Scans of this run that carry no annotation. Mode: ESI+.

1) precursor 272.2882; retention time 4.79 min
100.075, 116 | 109.102, 129 | 158.062, 98 | 172.103, 111 | 183.114, 98 | 207.073, 116 | 209.187, 178 | 224.242, 138 | 233.109, 102 | 245.192, 102 | 253.239, 111 | 254.249, 1000 | 255.256, 222 | 260.180, 120

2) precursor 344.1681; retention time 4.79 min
105.035, 373 | 115.073, 103 | 145.017, 123 | 155.071, 387 | 163.025, 238 | 163.075, 1000 | 164.079, 97 | 181.067, 143 | 211.091, 95 | 251.084, 292 | 255.056, 149 | 273.065, 255 | 274.061, 146 | 291.069, 135

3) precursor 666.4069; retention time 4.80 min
101.060, 57 | 111.044, 240 | 127.076, 56 | 155.070, 727 | 156.073, 111 | 173.079, 204 | 217.106, 142 | 227.140, 49 | 467.227, 79 | 527.250, 81 | 649.307, 1000 | 650.308, 344 | 651.314, 166 | 652.319, 59

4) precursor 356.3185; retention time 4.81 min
109.098, 65 | 144.100, 65 | 163.076, 84 | 185.153, 45 | 195.175, 121 | 213.182, 174 | 236.121, 43 | 237.137, 56 | 238.212, 47 | 297.206, 1000 | 298.213, 92 | 299.220, 45 | 321.791, 47 | 342.195, 85

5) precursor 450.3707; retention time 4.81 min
93.071, 86 | 105.070, 83 | 119.084, 58 | 121.104, 54 | 133.101, 77 | 159.119, 53 | 161.130, 68 | 213.163, 79 | 321.265, 77 | 414.301, 1000 | 415.302, 298 | 416.309, 138 | 432.312, 114 | 433.314, 72

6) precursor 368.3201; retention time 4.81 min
95.085, 150 | 106.036, 150 | 110.070, 157 | 133.100, 190 | 189.162, 451 | 207.173, 216 | 232.197, 176 | 241.141, 261 | 247.179, 190 | 303.201, 157 | 304.119, 176 | 309.213, 438 | 331.268, 242 | 366.141, 1000

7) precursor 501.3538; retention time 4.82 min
116.014, 158 | 162.020, 228 | 261.108, 465 | 262.112, 144 | 277.251, 149 | 305.248, 1000 | 306.250, 361 | 323.256, 318 | 324.261, 139 | 337.227, 163 | 355.230, 163 | 483.287, 826 | 484.279, 250 | 485.268, 171

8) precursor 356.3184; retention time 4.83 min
85.029, 245 | 105.034, 429 | 154.896, 276 | 159.076, 459 | 159.156, 306 | 163.076, 439 | 164.059, 245 | 231.089, 276 | 283.190, 255 | 297.208, 1000 | 298.206, 592 | 321.235, 255 | 353.956, 276 | 354.230, 265

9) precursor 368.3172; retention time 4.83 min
101.058, 180 | 127.112, 187 | 181.053, 324 | 183.103, 187 | 193.156, 266 | 210.155, 187 | 251.130, 216 | 273.136, 202 | 286.165, 187 | 307.188, 187 | 309.205, 281 | 327.239, 187 | 364.728, 194 | 366.138, 1000

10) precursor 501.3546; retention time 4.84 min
147.117, 395 | 179.043, 324 | 259.239, 324 | 261.108, 1000 | 262.114, 561 | 295.212, 386 | 305.247, 956 | 306.248, 360 | 323.258, 781 | 325.276, 316 | 355.229, 527 | 408.264, 307 | 483.286, 903 | 485.280, 395

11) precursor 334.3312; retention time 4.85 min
102.053, 62 | 105.034, 275 | 149.059, 1000 | 150.063, 211 | 177.092, 75 | 181.050, 64 | 214.873, 67 | 215.150, 67 | 259.113, 64 | 286.101, 64 | 316.284, 558 | 317.178, 64 | 325.672, 64 | 332.315, 278

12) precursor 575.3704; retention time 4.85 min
199.097, 72 | 228.125, 80 | 261.111, 246 | 262.111, 92 | 337.103, 1000 | 338.111, 281 | 351.186, 80 | 365.138, 152 | 387.201, 117 | 397.218, 84 | 415.228, 88 | 521.355, 76 | 557.291, 141 | 558.339, 96

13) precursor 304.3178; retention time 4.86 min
105.034, 139 | 221.183, 94 | 233.226, 116 | 250.251, 110 | 250.875, 94 | 251.233, 119 | 251.256, 113 | 256.262, 132 | 268.263, 981 | 269.266, 110 | 286.273, 1000 | 287.276, 474 | 288.280, 126 | 302.239, 94

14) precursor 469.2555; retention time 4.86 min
91.056, 295 | 105.069, 750 | 119.084, 1000 | 147.115, 432 | 157.106, 295 | 215.179, 307 | 233.080, 387 | 261.107, 545 | 299.099, 341 | 331.080, 295 | 341.149, 307 | 349.159, 398 | 409.182, 920 | 467.324, 432

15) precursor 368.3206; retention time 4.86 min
110.077, 179 | 111.077, 234 | 128.061, 141 | 133.100, 136 | 144.105, 239 | 153.129, 147 | 156.075, 223 | 223.185, 158 | 242.094, 163 | 254.110, 147 | 311.145, 147 | 353.153, 185 | 366.138, 1000 | 366.270, 756

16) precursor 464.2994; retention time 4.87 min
91.053, 126 | 105.070, 138 | 119.084, 118 | 147.079, 81 | 147.117, 1000 | 148.121, 157 | 207.140, 228 | 208.140, 110 | 261.112, 118 | 267.162, 101 | 327.180, 275 | 387.199, 784 | 389.205, 81 | 462.327, 98

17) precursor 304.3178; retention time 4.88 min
122.079, 291 | 137.131, 122 | 191.108, 136 | 227.090, 131 | 250.256, 319 | 251.240, 155 | 252.240, 146 | 256.264, 427 | 268.262, 1000 | 285.278, 127 | 286.276, 671 | 287.279, 225 | 288.315, 122 | 289.735, 127

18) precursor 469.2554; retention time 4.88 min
105.069, 691 | 119.087, 395 | 121.099, 568 | 147.116, 691 | 156.078, 321 | 209.041, 346 | 233.080, 568 | 247.138, 519 | 261.110, 1000 | 305.129, 333 | 339.215, 333 | 409.187, 988 | 467.254, 593 | 467.744, 358

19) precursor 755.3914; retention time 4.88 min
93.069, 518 | 143.068, 365 | 147.116, 459 | 195.119, 1000 | 228.134, 341 | 253.158, 800 | 254.170, 365 | 395.180, 353 | 474.229, 365 | 489.218, 341 | 516.222, 365 | 641.160, 329 | 696.279, 353 | 752.374, 353

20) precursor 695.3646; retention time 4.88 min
105.070, 929 | 121.066, 953 | 124.995, 738 | 131.085, 738 | 141.072, 953 | 145.100, 786 | 175.112, 834 | 187.076, 786 | 245.139, 1000 | 253.151, 810 | 352.216, 1000 | 367.156, 977 | 483.195, 738 | 492.787, 881

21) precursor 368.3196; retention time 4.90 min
135.115, 197 | 144.114, 204 | 147.112, 189 | 177.168, 189 | 184.162, 235 | 189.161, 257 | 208.182, 189 | 228.125, 182 | 275.200, 189 | 302.876, 227 | 309.207, 818 | 346.663, 197 | 366.139, 1000 | 366.261, 295

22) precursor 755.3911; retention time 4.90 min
107.085, 359 | 117.073, 320 | 119.085, 250 | 143.083, 328 | 166.067, 250 | 167.085, 305 | 185.132, 266 | 195.118, 1000 | 253.159, 703 | 335.160, 281 | 455.211, 586 | 456.202, 266 | 516.253, 273 | 753.292, 320

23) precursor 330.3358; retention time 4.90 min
105.032, 402 | 145.020, 65 | 149.059, 1000 | 150.062, 235 | 197.078, 85 | 217.158, 71 | 288.156, 74 | 294.277, 210 | 295.190, 85 | 297.210, 76 | 306.903, 76 | 312.318, 68 | 313.296, 68 | 326.042, 79

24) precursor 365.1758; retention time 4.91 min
75.006, 703 | 105.068, 676 | 159.076, 1000 | 163.077, 703 | 167.129, 784 | 207.171, 676 | 231.258, 703 | 254.275, 730 | 274.087, 676 | 304.990, 730 | 305.904, 757 | 309.207, 676 | 323.083, 676 | 332.047, 865

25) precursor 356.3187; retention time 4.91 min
105.033, 25 | 163.075, 45 | 195.173, 193 | 196.179, 22 | 213.185, 201 | 214.189, 30 | 297.206, 1000 | 298.209, 134 | 299.213, 30

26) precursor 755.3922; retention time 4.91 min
91.055, 366 | 105.070, 485 | 115.051, 376 | 117.072, 396 | 129.068, 554 | 169.100, 406 | 195.118, 703 | 229.117, 337 | 253.156, 1000 | 254.162, 426 | 313.175, 366 | 395.184, 475 | 455.208, 683 | 515.232, 505

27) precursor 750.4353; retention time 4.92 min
117.068, 274 | 131.083, 226 | 194.107, 170 | 195.115, 283 | 210.103, 191 | 253.161, 213 | 271.173, 170 | 313.181, 317 | 373.203, 374 | 493.240, 270 | 553.263, 352 | 613.284, 1000 | 614.289, 244 | 673.306, 422

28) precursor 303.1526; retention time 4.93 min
98.060, 531 | 121.103, 531 | 147.115, 1000 | 149.056, 551 | 153.100, 592 | 170.075, 551 | 203.076, 510 | 207.028, 837 | 213.131, 551 | 264.883, 674 | 281.166, 551 | 283.029, 531 | 296.186, 592 | 301.180, 612

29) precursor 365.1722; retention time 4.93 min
127.079, 200 | 167.065, 178 | 201.089, 266 | 203.181, 207 | 204.177, 192 | 216.099, 178 | 265.106, 215 | 289.095, 178 | 318.181, 170 | 333.672, 178 | 345.258, 200 | 348.252, 1000 | 349.252, 237 | 363.207, 252

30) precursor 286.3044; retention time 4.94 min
109.104, 72 | 113.099, 69 | 115.078, 93 | 118.089, 69 | 163.136, 69 | 190.927, 81 | 200.056, 72 | 231.198, 97 | 233.097, 81 | 242.144, 84 | 267.200, 78 | 268.262, 1000 | 269.265, 221 | 284.292, 162

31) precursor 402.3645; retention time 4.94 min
121.101, 364 | 148.064, 318 | 177.057, 318 | 189.129, 333 | 201.149, 394 | 205.155, 318 | 282.090, 394 | 286.132, 318 | 289.724, 333 | 314.116, 364 | 341.074, 379 | 365.265, 379 | 373.209, 364 | 400.303, 1000

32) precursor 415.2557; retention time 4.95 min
107.085, 206 | 119.085, 1000 | 133.100, 125 | 135.078, 139 | 189.061, 101 | 217.070, 88 | 231.131, 98 | 257.080, 88 | 276.200, 88 | 285.138, 149 | 336.215, 91 | 394.214, 88 | 412.297, 233 | 415.252, 98

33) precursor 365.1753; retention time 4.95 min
109.100, 819 | 134.065, 727 | 139.063, 758 | 156.076, 758 | 165.082, 697 | 210.123, 727 | 217.117, 727 | 308.088, 727 | 331.204, 788 | 347.693, 788 | 348.250, 1000 | 350.043, 758 | 363.172, 788 | 363.210, 910

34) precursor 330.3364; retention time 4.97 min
105.033, 116 | 109.064, 37 | 123.118, 38 | 149.060, 585 | 150.062, 61 | 211.204, 80 | 264.268, 141 | 274.256, 33 | 276.263, 45 | 277.253, 88 | 294.279, 1000 | 295.282, 224 | 312.289, 229 | 313.294, 46

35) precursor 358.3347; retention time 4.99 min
105.033, 379 | 141.112, 94 | 149.058, 73 | 163.075, 1000 | 164.080, 193 | 207.113, 73 | 224.169, 76 | 228.041, 84 | 231.089, 70 | 297.201, 138 | 299.221, 757 | 300.224, 144 | 317.101, 73 | 356.278, 146

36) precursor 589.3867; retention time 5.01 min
213.111, 310 | 227.128, 635 | 228.132, 112 | 383.205, 516 | 397.220, 310 | 401.216, 1000 | 402.219, 211 | 415.233, 463 | 416.232, 169 | 535.290, 160 | 553.300, 398 | 554.304, 216 | 571.312, 520 | 572.318, 136

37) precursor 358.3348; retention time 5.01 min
103.040, 49 | 105.032, 361 | 135.041, 56 | 163.074, 1000 | 164.075, 169 | 197.189, 132 | 249.183, 52 | 250.104, 58 | 297.206, 56 | 299.223, 611 | 300.226, 146 | 324.758, 60 | 340.279, 82 | 356.280, 109

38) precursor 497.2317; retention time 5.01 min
101.062, 314 | 126.060, 279 | 163.115, 291 | 207.901, 279 | 209.118, 279 | 217.017, 279 | 227.137, 291 | 261.109, 1000 | 337.104, 628 | 446.437, 291 | 459.282, 302 | 481.310, 698 | 492.244, 360 | 494.315, 326

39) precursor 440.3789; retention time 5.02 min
127.069, 254 | 141.091, 246 | 227.177, 202 | 243.123, 219 | 251.130, 202 | 279.229, 351 | 325.680, 228 | 339.244, 228 | 355.169, 219 | 387.126, 263 | 389.270, 211 | 425.291, 237 | 435.735, 281 | 438.320, 1000

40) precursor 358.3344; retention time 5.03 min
105.033, 382 | 111.040, 79 | 147.112, 82 | 163.075, 1000 | 164.080, 161 | 186.175, 68 | 197.189, 112 | 205.121, 82 | 297.204, 117 | 299.222, 417 | 304.268, 71 | 326.168, 79 | 340.283, 71 | 356.285, 193

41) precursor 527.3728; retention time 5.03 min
105.031, 500 | 145.104, 450 | 162.018, 363 | 243.132, 388 | 251.158, 388 | 268.268, 425 | 269.263, 413 | 285.261, 500 | 331.262, 775 | 475.336, 463 | 477.317, 463 | 493.310, 475 | 509.303, 625 | 510.301, 1000

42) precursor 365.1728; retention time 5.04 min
125.107, 500 | 144.097, 520 | 173.093, 500 | 209.159, 520 | 226.159, 520 | 251.054, 600 | 251.130, 540 | 275.111, 580 | 298.236, 500 | 305.175, 680 | 309.207, 1000 | 318.203, 580 | 323.079, 560 | 363.223, 720

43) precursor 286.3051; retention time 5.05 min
95.083, 54 | 105.027, 38 | 191.175, 33 | 197.188, 42 | 221.117, 32 | 236.118, 37 | 238.251, 179 | 239.260, 78 | 250.250, 110 | 266.205, 33 | 267.895, 32 | 268.263, 1000 | 269.266, 215 | 270.270, 32

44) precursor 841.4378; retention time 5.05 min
91.055, 1000 | 117.070, 823 | 135.083, 629 | 141.068, 564 | 167.093, 581 | 179.086, 564 | 183.118, 581 | 221.133, 806 | 279.172, 871 | 421.198, 742 | 481.219, 516 | 541.245, 629 | 781.340, 629 | 838.403, 597

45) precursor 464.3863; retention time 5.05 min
91.049, 535 | 107.087, 581 | 144.102, 1000 | 149.099, 604 | 161.141, 651 | 277.210, 535 | 293.180, 581 | 315.054, 674 | 339.669, 581 | 370.664, 604 | 428.302, 558 | 445.766, 721 | 455.749, 581 | 462.307, 581

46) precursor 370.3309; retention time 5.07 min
144.102, 105 | 191.181, 72 | 209.188, 146 | 210.194, 88 | 236.133, 67 | 311.156, 79 | 311.221, 732 | 312.223, 193 | 314.165, 67 | 328.196, 80 | 340.183, 260 | 356.211, 1000 | 357.216, 332 | 368.277, 144

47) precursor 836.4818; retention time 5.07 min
129.072, 392 | 143.085, 292 | 181.101, 317 | 193.099, 292 | 221.130, 300 | 233.125, 417 | 279.174, 625 | 339.203, 325 | 370.305, 342 | 601.286, 292 | 661.287, 300 | 699.322, 1000 | 700.320, 342 | 759.359, 342

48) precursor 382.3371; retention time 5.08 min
95.085, 70 | 113.096, 73 | 119.081, 67 | 142.999, 67 | 144.100, 123 | 144.993, 73 | 211.130, 75 | 213.140, 75 | 221.189, 84 | 251.057, 73 | 323.222, 1000 | 324.224, 419 | 354.945, 70 | 367.146, 70

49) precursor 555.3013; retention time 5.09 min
105.071, 579 | 117.071, 928 | 131.081, 1000 | 146.109, 420 | 152.124, 362 | 173.134, 333 | 191.144, 333 | 197.013, 333 | 197.089, 391 | 233.156, 391 | 283.026, 362 | 283.163, 362 | 495.224, 478 | 535.315, 406

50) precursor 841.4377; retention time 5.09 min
117.067, 565 | 145.099, 330 | 179.086, 313 | 193.101, 330 | 197.131, 296 | 221.134, 330 | 238.019, 252 | 279.174, 391 | 280.150, 252 | 370.294, 1000 | 482.219, 278 | 541.238, 261 | 601.259, 296 | 839.340, 322

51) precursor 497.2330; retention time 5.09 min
109.101, 214 | 125.093, 214 | 129.051, 333 | 139.112, 239 | 147.091, 231 | 165.082, 239 | 185.110, 231 | 187.063, 214 | 261.110, 1000 | 262.114, 590 | 277.070, 316 | 321.149, 222 | 378.173, 222 | 455.213, 248

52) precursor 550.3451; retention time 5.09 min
131.084, 283 | 145.102, 141 | 147.112, 128 | 173.133, 465 | 233.154, 565 | 234.156, 128 | 293.176, 141 | 337.112, 162 | 353.196, 162 | 413.214, 175 | 473.239, 1000 | 474.237, 354 | 519.341, 118 | 548.373, 165

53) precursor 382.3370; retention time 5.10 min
123.111, 70 | 128.059, 48 | 137.131, 73 | 165.163, 70 | 185.085, 53 | 191.084, 51 | 193.193, 62 | 203.176, 59 | 221.191, 130 | 239.208, 64 | 265.055, 46 | 323.220, 1000 | 324.220, 224 | 376.173, 59

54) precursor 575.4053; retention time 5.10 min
125.095, 292 | 227.128, 930 | 245.137, 339 | 261.107, 229 | 337.104, 615 | 369.226, 618 | 387.238, 1000 | 388.238, 357 | 415.229, 579 | 416.237, 222 | 539.323, 563 | 540.325, 217 | 557.331, 631 | 558.338, 242

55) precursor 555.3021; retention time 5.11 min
105.069, 597 | 117.069, 1000 | 131.086, 756 | 133.100, 354 | 143.103, 366 | 146.118, 354 | 173.124, 341 | 209.156, 476 | 227.128, 427 | 263.143, 354 | 337.099, 524 | 495.211, 463 | 539.335, 439 | 553.289, 354

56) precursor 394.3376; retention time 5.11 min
110.070, 600 | 116.061, 580 | 125.104, 480 | 155.106, 1000 | 175.073, 560 | 191.176, 500 | 195.133, 540 | 204.143, 580 | 280.103, 480 | 291.134, 540 | 298.154, 520 | 359.216, 560 | 374.270, 500 | 392.286, 880

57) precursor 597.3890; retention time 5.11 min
121.101, 266 | 167.112, 248 | 227.133, 358 | 258.074, 229 | 277.133, 294 | 283.236, 239 | 289.153, 229 | 365.133, 339 | 378.676, 257 | 467.327, 284 | 480.197, 257 | 555.153, 248 | 559.347, 330 | 595.342, 1000

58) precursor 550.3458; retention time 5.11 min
117.072, 372 | 119.083, 236 | 131.090, 216 | 173.134, 1000 | 174.135, 188 | 233.152, 640 | 293.181, 152 | 335.184, 148 | 337.105, 324 | 353.196, 180 | 413.229, 148 | 473.242, 456 | 547.360, 172 | 548.350, 148

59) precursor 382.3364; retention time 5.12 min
107.087, 69 | 109.099, 71 | 139.112, 66 | 151.149, 71 | 165.160, 79 | 197.079, 66 | 224.131, 74 | 239.199, 74 | 248.083, 66 | 323.220, 1000 | 324.225, 305 | 325.221, 84 | 363.249, 93 | 380.284, 91

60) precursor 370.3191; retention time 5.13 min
159.075, 103 | 161.093, 103 | 191.181, 229 | 209.190, 236 | 232.133, 93 | 268.263, 133 | 269.179, 96 | 285.120, 90 | 308.737, 90 | 311.222, 1000 | 312.229, 166 | 355.256, 146 | 356.210, 179 | 368.279, 508

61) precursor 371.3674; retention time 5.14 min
268.264, 1000 | 269.266, 224 | 270.271, 21 | 311.221, 221 | 356.209, 26

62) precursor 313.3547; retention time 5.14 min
105.033, 381 | 106.084, 86 | 145.099, 66 | 149.058, 1000 | 150.063, 169 | 195.102, 73 | 248.196, 66 | 261.228, 104 | 265.128, 66 | 268.263, 258 | 275.201, 83 | 277.221, 86 | 294.279, 111 | 311.222, 68

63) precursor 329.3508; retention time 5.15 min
97.064, 69 | 105.033, 538 | 149.059, 1000 | 195.093, 72 | 198.117, 72 | 232.194, 92 | 252.152, 72 | 263.733, 87 | 268.261, 518 | 269.139, 78 | 269.268, 199 | 275.128, 78 | 277.226, 142 | 327.681, 84

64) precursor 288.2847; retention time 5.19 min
106.086, 1000 | 107.087, 41 | 137.128, 22 | 227.200, 344 | 228.205, 72 | 240.264, 23 | 252.269, 25 | 270.242, 69 | 270.279, 127 | 271.282, 46

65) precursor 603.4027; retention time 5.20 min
97.101, 90 | 107.086, 106 | 125.096, 189 | 227.128, 415 | 261.111, 134 | 365.136, 345 | 397.221, 478 | 398.229, 104 | 415.232, 1000 | 416.235, 417 | 567.317, 577 | 568.323, 137 | 585.326, 404 | 586.328, 169

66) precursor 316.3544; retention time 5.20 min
105.033, 216 | 106.039, 47 | 106.085, 95 | 145.034, 49 | 148.815, 49 | 149.059, 1000 | 150.063, 119 | 152.117, 50 | 171.033, 52 | 177.076, 49 | 182.130, 49 | 228.089, 47 | 281.211, 49 | 288.246, 54

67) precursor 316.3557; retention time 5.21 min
105.034, 220 | 106.087, 170 | 106.996, 42 | 107.091, 38 | 129.069, 39 | 133.064, 44 | 149.060, 1000 | 150.063, 110 | 165.107, 42 | 201.083, 44 | 214.090, 39 | 224.083, 39 | 250.717, 42 | 301.151, 39

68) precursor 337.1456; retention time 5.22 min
91.057, 73 | 98.092, 73 | 105.001, 70 | 125.095, 86 | 145.089, 80 | 149.133, 76 | 209.052, 83 | 253.872, 95 | 259.176, 73 | 270.220, 76 | 275.197, 76 | 276.918, 76 | 298.178, 86 | 335.218, 1000

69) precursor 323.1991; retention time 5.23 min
105.068, 459 | 107.049, 307 | 115.054, 541 | 133.065, 533 | 145.064, 246 | 151.075, 455 | 161.060, 365 | 176.084, 861 | 177.089, 504 | 185.096, 250 | 227.106, 299 | 243.102, 307 | 281.116, 299 | 321.110, 1000

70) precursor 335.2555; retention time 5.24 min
105.034, 500 | 124.995, 545 | 149.058, 1000 | 150.062, 818 | 163.009, 523 | 163.112, 636 | 176.104, 818 | 198.025, 545 | 227.090, 545 | 240.732, 591 | 249.067, 568 | 257.075, 545 | 259.084, 545 | 277.190, 500

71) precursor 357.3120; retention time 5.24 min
95.089, 98 | 105.034, 157 | 105.072, 73 | 123.080, 81 | 129.066, 672 | 130.049, 171 | 130.071, 109 | 147.075, 543 | 163.075, 1000 | 193.193, 185 | 211.204, 199 | 228.231, 185 | 229.230, 104 | 342.300, 132

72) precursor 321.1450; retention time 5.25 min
105.066, 353 | 115.053, 327 | 133.063, 422 | 151.073, 345 | 176.084, 1000 | 177.089, 362 | 185.090, 483 | 203.092, 267 | 203.109, 319 | 217.123, 327 | 219.096, 259 | 259.169, 319 | 281.118, 379 | 319.190, 302

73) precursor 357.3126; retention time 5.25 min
95.085, 109 | 105.034, 370 | 121.039, 113 | 129.064, 245 | 130.049, 276 | 135.080, 171 | 147.076, 553 | 148.079, 144 | 162.852, 132 | 163.074, 1000 | 228.226, 132 | 347.189, 125 | 355.183, 160 | 355.258, 152

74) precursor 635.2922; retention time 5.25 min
111.083, 37 | 153.095, 37 | 199.154, 51 | 259.169, 84 | 277.123, 39 | 319.188, 37 | 321.108, 1000 | 321.203, 64 | 322.112, 174 | 323.113, 38 | 337.103, 200 | 338.102, 98 | 401.249, 39 | 559.274, 125

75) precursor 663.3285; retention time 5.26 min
119.085, 92 | 163.115, 92 | 215.141, 95 | 321.111, 1000 | 322.113, 397 | 333.213, 125 | 347.181, 89 | 349.200, 115 | 363.157, 95 | 365.132, 508 | 366.130, 111 | 367.136, 98 | 567.054, 98 | 661.391, 105

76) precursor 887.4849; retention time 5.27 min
155.070, 675 | 169.091, 326 | 371.199, 349 | 583.711, 442 | 601.261, 337 | 671.279, 581 | 672.280, 570 | 759.343, 547 | 866.412, 500 | 883.423, 861 | 884.355, 733 | 884.440, 1000 | 885.445, 465 | 885.542, 349

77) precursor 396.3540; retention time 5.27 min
109.100, 857 | 127.107, 572 | 144.104, 643 | 174.135, 619 | 176.132, 643 | 185.158, 667 | 217.126, 572 | 217.198, 785 | 288.146, 715 | 290.130, 667 | 337.227, 1000 | 377.334, 691 | 394.227, 762 | 394.294, 928

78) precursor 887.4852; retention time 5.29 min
155.070, 901 | 173.072, 333 | 351.197, 279 | 452.192, 387 | 455.195, 297 | 473.208, 288 | 601.269, 342 | 671.291, 487 | 697.322, 279 | 866.413, 477 | 867.412, 351 | 883.439, 1000 | 884.360, 315 | 884.441, 838

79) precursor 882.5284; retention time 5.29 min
101.059, 103 | 111.045, 145 | 113.060, 126 | 155.070, 1000 | 173.081, 355 | 217.106, 163 | 261.131, 99 | 281.140, 86 | 316.312, 113 | 345.157, 84 | 389.188, 128 | 865.409, 690 | 866.402, 175 | 867.422, 123

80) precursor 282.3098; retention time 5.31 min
101.060, 325 | 101.097, 338 | 149.130, 288 | 163.072, 250 | 165.007, 275 | 195.104, 250 | 196.107, 262 | 201.179, 338 | 239.060, 262 | 252.269, 1000 | 264.133, 338 | 264.270, 875 | 265.272, 375 | 267.057, 275

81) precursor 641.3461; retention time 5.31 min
117.067, 393 | 119.085, 357 | 133.098, 286 | 135.080, 298 | 145.102, 298 | 157.102, 596 | 261.172, 452 | 278.133, 298 | 282.278, 1000 | 300.288, 738 | 321.205, 298 | 337.104, 369 | 515.254, 298 | 639.256, 310

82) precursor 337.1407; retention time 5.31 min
117.067, 222 | 130.090, 250 | 131.083, 204 | 145.036, 185 | 148.062, 213 | 151.015, 204 | 176.074, 222 | 186.174, 204 | 195.112, 195 | 226.138, 213 | 290.164, 222 | 324.149, 232 | 331.217, 195 | 335.220, 1000

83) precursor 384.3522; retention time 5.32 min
123.007, 436 | 123.080, 436 | 183.057, 509 | 186.128, 455 | 204.178, 436 | 226.186, 509 | 241.198, 436 | 241.223, 436 | 257.078, 527 | 275.205, 436 | 277.146, 455 | 325.238, 1000 | 337.989, 473 | 361.299, 654

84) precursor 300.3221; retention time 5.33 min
105.030, 50 | 107.083, 61 | 135.116, 37 | 184.149, 38 | 211.211, 50 | 237.035, 38 | 250.214, 41 | 252.269, 103 | 257.249, 48 | 264.270, 95 | 281.217, 37 | 282.279, 1000 | 283.282, 149 | 284.289, 48

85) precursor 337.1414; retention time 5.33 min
94.066, 118 | 105.035, 153 | 139.044, 138 | 142.137, 108 | 153.129, 187 | 154.977, 108 | 165.111, 113 | 179.103, 123 | 233.115, 113 | 256.263, 123 | 299.177, 128 | 321.202, 113 | 335.176, 162 | 335.218, 1000

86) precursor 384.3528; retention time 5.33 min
139.852, 634 | 159.076, 1000 | 161.133, 634 | 167.131, 658 | 273.728, 780 | 311.068, 707 | 323.219, 927 | 325.233, 902 | 361.076, 707 | 362.188, 683 | 366.194, 634 | 367.238, 1000 | 371.793, 756 | 380.709, 951

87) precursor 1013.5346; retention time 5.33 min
95.050, 397 | 109.065, 425 | 169.100, 479 | 220.114, 493 | 235.147, 438 | 391.224, 452 | 533.248, 1000 | 534.254, 452 | 593.270, 658 | 594.279, 438 | 653.299, 767 | 713.313, 945 | 714.317, 425 | 833.363, 548

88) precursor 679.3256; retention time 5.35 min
157.964, 31 | 184.072, 29 | 337.108, 400 | 338.109, 151 | 362.334, 48 | 363.174, 37 | 363.341, 30 | 365.136, 1000 | 365.237, 71 | 366.138, 249 | 367.192, 44 | 430.225, 31 | 677.387, 34 | 679.335, 33

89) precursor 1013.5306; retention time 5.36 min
105.069, 607 | 131.084, 719 | 169.107, 506 | 195.120, 562 | 219.118, 348 | 235.114, 371 | 277.153, 382 | 287.178, 348 | 391.223, 742 | 593.271, 450 | 653.295, 1000 | 713.325, 539 | 773.328, 629 | 774.331, 393

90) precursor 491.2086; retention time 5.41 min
105.033, 122 | 149.060, 118 | 150.062, 27 | 160.986, 35 | 197.012, 48 | 249.042, 42 | 267.056, 49 | 334.096, 1000 | 335.099, 65 | 336.091, 39 | 371.079, 80 | 389.090, 55 | 475.106, 121 | 476.107, 41

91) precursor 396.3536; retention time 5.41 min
157.046, 232 | 162.137, 200 | 165.069, 192 | 167.121, 200 | 205.070, 200 | 227.141, 208 | 247.082, 200 | 253.135, 216 | 335.224, 288 | 336.221, 304 | 346.034, 200 | 353.216, 248 | 378.223, 200 | 394.295, 1000

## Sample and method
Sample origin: Homo sapiens
Acquired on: maXis
Preparation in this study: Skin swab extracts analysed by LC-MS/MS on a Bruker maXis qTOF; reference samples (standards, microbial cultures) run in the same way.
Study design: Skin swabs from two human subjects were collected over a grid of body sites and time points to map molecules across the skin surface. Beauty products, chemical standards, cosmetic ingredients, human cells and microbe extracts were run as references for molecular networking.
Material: skin swab
Project: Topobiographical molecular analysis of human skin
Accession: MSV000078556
